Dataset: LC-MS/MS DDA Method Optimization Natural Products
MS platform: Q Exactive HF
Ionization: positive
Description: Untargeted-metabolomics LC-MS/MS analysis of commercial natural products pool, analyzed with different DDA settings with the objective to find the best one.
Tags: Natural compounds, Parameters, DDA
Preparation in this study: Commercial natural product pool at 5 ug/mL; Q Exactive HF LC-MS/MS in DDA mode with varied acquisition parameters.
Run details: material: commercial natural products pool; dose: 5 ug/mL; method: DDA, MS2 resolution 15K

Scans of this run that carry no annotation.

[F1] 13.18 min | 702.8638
m/z: 90.9771 158.9642 226.9515 362.9261
int: 67 58 100 5

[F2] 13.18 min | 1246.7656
m/z: 90.9772 158.9643 226.9516 294.9385 362.9265 430.9137 498.9022 566.8882
int: 20 34 100 6 28 34 10 6

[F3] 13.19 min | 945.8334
m/z: 90.9773 129.9876 158.9644 173.8120 197.9749 220.8139 226.9518 265.9621 303.3317 362.9287 387.0573 401.9367 500.7635 597.7547 740.3351
int: 42 67 54 7 15 13 100 91 6 12 6 11 7 7 6

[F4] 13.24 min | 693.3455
m/z: 77.0361 77.0412 77.0438 90.9765 126.9651 142.9381 158.9637 226.9509 239.0844 461.2838 479.2926 501.3178 573.3978 599.3863 645.3380 675.2965 675.4072 693.3377
int: 4 2 1 3 1 3 1 2 1 5 4 2 25 1 1 1 15 100

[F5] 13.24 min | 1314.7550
m/z: 90.9772 158.9641 226.9516 294.9392 362.9259 430.9138 498.9012 566.8883
int: 20 31 100 7 29 32 11 8

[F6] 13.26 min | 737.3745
m/z: 73.9012 74.0971 81.9282 81.9333 90.9772 139.9343 158.9645 226.9518 236.9305 307.2981 341.9166 372.7662 390.8857 617.4224 621.1060 737.3727
int: 2 14 5 2 10 2 3 7 2 2 2 3 2 27 3 100

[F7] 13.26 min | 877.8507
m/z: 74.0969 90.9770 98.9316 129.9877 153.1057 158.9641 197.9750 226.9518 265.9623 303.3062 303.3481 333.9514 362.9274 367.3310 401.9364 419.3503 724.4847 797.2471
int: 8 58 6 77 6 55 23 85 100 14 20 8 6 7 15 6 22 7

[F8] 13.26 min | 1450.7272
m/z: 158.9642 226.9515 294.9406 362.9264 430.9135 498.8997 566.8887 634.8799
int: 24 100 7 28 32 13 14 6

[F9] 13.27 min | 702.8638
m/z: 90.9772 158.9642 226.9516 362.9257
int: 71 63 100 5

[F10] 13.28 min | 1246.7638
m/z: 90.9772 158.9642 226.9516 294.9396 362.9261 430.9140 498.9027 566.8908
int: 20 31 100 5 29 33 8 5

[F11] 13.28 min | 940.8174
m/z: 90.9772 158.9643 220.8020 226.9517 294.9401 303.3286 362.9252 368.3932 430.9145 498.8998 535.2108 566.8812
int: 66 56 9 100 6 6 18 4 22 6 4 6

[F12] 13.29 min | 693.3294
m/z: 62.0569 77.0361 77.0442 80.9480 142.9381 158.9628 216.9215 226.9502 279.1506 303.3037 303.3454 443.2756 461.2859 479.2924 501.3142 516.0214 573.3981 581.3751 623.5703 675.2925 675.4074 693.3376
int: 1 4 2 2 2 2 3 4 1 2 5 1 6 4 3 1 21 2 1 2 14 100

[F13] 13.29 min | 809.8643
m/z: 61.0034 62.9825 90.9773 128.9725 129.9876 158.9641 197.9750 226.9511 265.9622 303.3227 335.8144 568.1559 802.5786
int: 5 7 62 5 92 51 27 71 100 18 5 8 6

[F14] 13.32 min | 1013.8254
m/z: 90.9772 129.9878 158.9638 197.9753 226.9511 265.9617 303.3376 362.9255 401.9363 469.9252 693.2956
int: 48 41 45 14 100 78 16 24 22 6 6

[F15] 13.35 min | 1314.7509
m/z: 90.9771 158.9642 226.9515 294.9388 362.9260 430.9138 498.9021 566.8887
int: 19 33 100 7 33 37 12 11

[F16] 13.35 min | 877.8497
m/z: 62.9826 90.9771 129.9876 147.0347 158.9641 197.9750 226.9514 265.9621 303.2999 303.3351 362.9260 401.9373
int: 7 45 75 5 52 21 86 100 7 9 12 16

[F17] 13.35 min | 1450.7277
m/z: 158.9641 226.9514 294.9381 362.9258 430.9134 498.9005 566.8889 634.8750
int: 27 100 6 31 32 14 14 8

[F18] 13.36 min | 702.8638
m/z: 90.9771 158.9641 226.9514 362.9256
int: 67 60 100 5

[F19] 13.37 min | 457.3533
m/z: 74.0972 184.8889 184.9815 255.8431 303.3433 330.8920 431.2796 457.3485
int: 17 11 9 4 10 4 4 100

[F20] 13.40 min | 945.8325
m/z: 90.9771 129.9877 158.9640 165.8751 194.8163 197.9743 219.0503 219.0741 226.9516 265.9626 286.7274 303.3372 362.9239 401.9348 691.0219 824.5677
int: 59 62 43 5 5 16 12 16 100 92 6 7 13 17 6 6

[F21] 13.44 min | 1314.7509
m/z: 90.9771 158.9641 226.9514 294.9392 362.9261 430.9132 498.8997 566.8886
int: 19 31 100 6 30 36 10 8

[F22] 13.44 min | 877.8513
m/z: 90.9771 116.0154 129.9876 158.9639 197.9745 226.9301 226.9519 265.9621 362.9251 401.9373 461.4083 645.5649 841.6907 871.4683
int: 56 5 77 58 20 9 100 93 8 12 7 6 8 6

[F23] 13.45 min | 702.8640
m/z: 90.9771 158.9641 226.9514 362.9261
int: 68 59 100 6

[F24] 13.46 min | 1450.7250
m/z: 158.9641 226.9515 294.9393 362.9264 430.9140 498.8987 566.8845 634.8774
int: 28 100 8 32 39 13 14 8

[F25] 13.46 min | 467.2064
m/z: 62.9824 198.9648 217.2005 224.9440 242.9545 311.0899 355.0797 399.1809 467.2049
int: 36 94 6 4 40 48 71 8 100

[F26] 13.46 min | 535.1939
m/z: 51.9105 62.9823 198.9647 242.9551 311.0893 355.0791 399.1785 467.2048
int: 5 14 46 18 24 39 22 100

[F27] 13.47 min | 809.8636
m/z: 62.9824 90.9771 129.9875 158.9640 197.9749 226.9517 265.9624 303.3489 308.0367 362.9243 401.9339 486.0156
int: 10 73 92 44 18 85 100 13 6 7 6 6

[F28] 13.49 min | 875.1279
m/z: 198.9648 242.9543 311.0885 355.0800 399.1808 467.2051
int: 16 6 11 21 6 100

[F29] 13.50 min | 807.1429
m/z: 198.9647 242.9543 311.0896 355.0794 399.1777 467.2049
int: 16 7 11 20 4 100

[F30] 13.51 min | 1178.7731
m/z: 90.9772 158.9641 226.9516 294.9393 362.9261 430.9135 467.2052 498.9024
int: 23 34 100 7 28 29 8 6

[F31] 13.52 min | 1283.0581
m/z: 198.9643 217.0531 242.9554 311.0908 355.0800 467.2051 507.1980 603.1810
int: 6 6 4 6 12 100 5 22

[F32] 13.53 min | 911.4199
m/z: 198.9649 242.9550 311.0902 355.0796 467.2051
int: 32 14 17 33 100

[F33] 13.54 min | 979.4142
m/z: 198.9650 242.9547 311.0893 355.0792 467.2051
int: 25 12 16 27 100

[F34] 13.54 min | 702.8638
m/z: 90.9772 158.9642 226.9516 362.9267
int: 73 61 100 5

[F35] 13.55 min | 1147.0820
m/z: 198.9655 311.0901 355.0800 467.2053 603.1811
int: 8 6 14 100 13

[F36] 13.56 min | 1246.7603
m/z: 90.9771 158.9642 226.9515 294.9381 362.9259 430.9142 467.2039 498.9014 566.8903
int: 21 32 100 6 27 31 5 9 5

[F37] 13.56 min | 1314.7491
m/z: 90.9771 158.9642 226.9516 294.9386 362.9265 430.9138 467.2048 498.9007 566.8862
int: 16 31 100 4 29 37 4 11 8

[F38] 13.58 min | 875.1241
m/z: 198.9648 242.9545 311.0901 355.0816 467.2051
int: 13 7 10 14 100

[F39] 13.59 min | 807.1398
m/z: 198.9652 242.9537 303.3263 311.0898 355.0798 467.2054
int: 15 7 12 13 21 100

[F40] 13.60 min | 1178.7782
m/z: 90.9771 158.9641 226.9514 294.9392 362.9263 430.9137 498.9006
int: 26 35 100 5 30 29 7

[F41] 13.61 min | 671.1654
m/z: 62.9823 198.9645 242.9552 285.7328 303.3346 311.0904 355.0799 467.2050
int: 7 25 10 5 5 16 18 100

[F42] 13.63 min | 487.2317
m/z: 105.0156 129.9878 142.9385 147.0019 175.1657 216.9246 216.9517 303.3360 319.2289 363.2480 367.2811 383.2783 407.2758 487.2315
int: 1 1 18 1 1 3 4 1 1 1 5 1 3 100

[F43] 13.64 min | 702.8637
m/z: 90.9771 158.9641 226.9515 362.9255
int: 67 63 100 5

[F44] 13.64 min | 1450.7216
m/z: 158.9641 226.9515 294.9397 362.9259 430.9144 498.8989 566.8869 634.8781 702.8550
int: 28 100 7 33 35 15 12 7 6

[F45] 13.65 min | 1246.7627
m/z: 90.9772 158.9642 226.9515 294.9384 362.9262 430.9138 498.9025 566.8912
int: 21 33 100 5 30 30 7 5

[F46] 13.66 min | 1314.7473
m/z: 90.9771 158.9643 226.9515 294.9382 362.9264 430.9138 498.9013 566.8895
int: 17 29 100 5 30 36 12 7

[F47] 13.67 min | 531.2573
m/z: 59.0270 59.0417 66.0606 90.9771 107.0084 124.9576 132.8435 142.9386 158.9646 190.9706 226.9515 303.3326 363.2490 411.3086 427.3013 443.2098 451.3002 531.2576
int: 4 1 1 6 1 1 1 9 3 2 2 1 1 11 1 1 4 100

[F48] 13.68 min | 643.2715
m/z: 63.9189 216.7996 455.3366 575.2836
int: 4 12 11 100

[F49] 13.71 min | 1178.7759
m/z: 90.9771 158.9641 226.9515 294.9394 362.9261 430.9135 498.9003
int: 25 38 100 7 30 33 8

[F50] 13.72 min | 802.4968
m/z: 90.9770 158.9645 226.9515 649.4498
int: 10 8 12 100

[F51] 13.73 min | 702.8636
m/z: 90.9771 158.9641 226.9515 362.9260
int: 59 54 100 6

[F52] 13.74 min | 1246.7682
m/z: 90.9772 158.9641 226.9515 294.9389 362.9265 430.9138 498.8985 566.8858
int: 19 31 100 5 29 29 9 7

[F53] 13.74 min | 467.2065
m/z: 62.9824 118.8398 178.0570 198.9649 220.2376 242.9545 311.0908 355.0800 467.2054
int: 23 6 6 73 13 35 32 59 100

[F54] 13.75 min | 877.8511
m/z: 74.0971 90.9771 115.0477 129.9877 158.9644 197.9748 206.8985 226.9518 265.9619 272.1489 279.0248 362.9259 401.9382 444.9589 514.9509 661.7581
int: 7 70 6 78 52 18 6 98 100 6 8 16 7 6 6 6

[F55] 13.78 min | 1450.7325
m/z: 158.9642 226.9516 294.9390 362.9261 430.9145 498.8994 566.8893 634.8726 702.8588
int: 32 100 7 34 39 15 14 6 5

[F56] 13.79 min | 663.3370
m/z: 90.9771 109.9571 142.9391 162.7948 239.0864 301.7288 303.3144 309.1323 543.3863 663.3388
int: 2 1 3 1 2 1 3 2 24 100

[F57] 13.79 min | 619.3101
m/z: 142.9384 171.0807 193.8215 225.0212 239.0857 297.1122 372.7734 499.3616 539.3528 591.6567 619.3069
int: 4 2 2 3 2 2 2 16 4 2 100

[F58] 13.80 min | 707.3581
m/z: 198.0077 219.0676 272.7773 303.3323 587.4125 682.4312 707.3578
int: 4 12 3 5 26 4 100

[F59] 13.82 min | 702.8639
m/z: 90.9771 158.9641 226.9515 362.9264
int: 68 60 100 5

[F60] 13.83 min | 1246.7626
m/z: 90.9771 158.9642 226.9515 294.9388 362.9264 430.9140 498.9020 566.8893
int: 20 31 100 7 29 35 10 5

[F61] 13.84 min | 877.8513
m/z: 74.0974 90.9772 128.9470 129.9878 158.9642 197.9753 226.9513 265.9630 294.9385 303.3060 303.3405 306.2132 362.9265 401.9362 440.0219
int: 8 52 6 62 48 20 83 100 8 8 15 6 8 11 6

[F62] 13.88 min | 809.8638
m/z: 62.9826 78.9840 90.9772 93.9010 96.8831 129.9876 158.9642 197.9751 226.9520 261.3211 265.9626 303.3316 340.0200 362.9289 401.9392 470.7018 599.8448 602.1038
int: 7 7 67 6 6 100 56 25 88 7 86 18 8 7 11 6 6 6

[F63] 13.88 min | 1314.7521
m/z: 90.9772 158.9642 226.9515 294.9386 362.9260 430.9135 498.9008 566.8895
int: 19 32 100 6 30 31 10 9
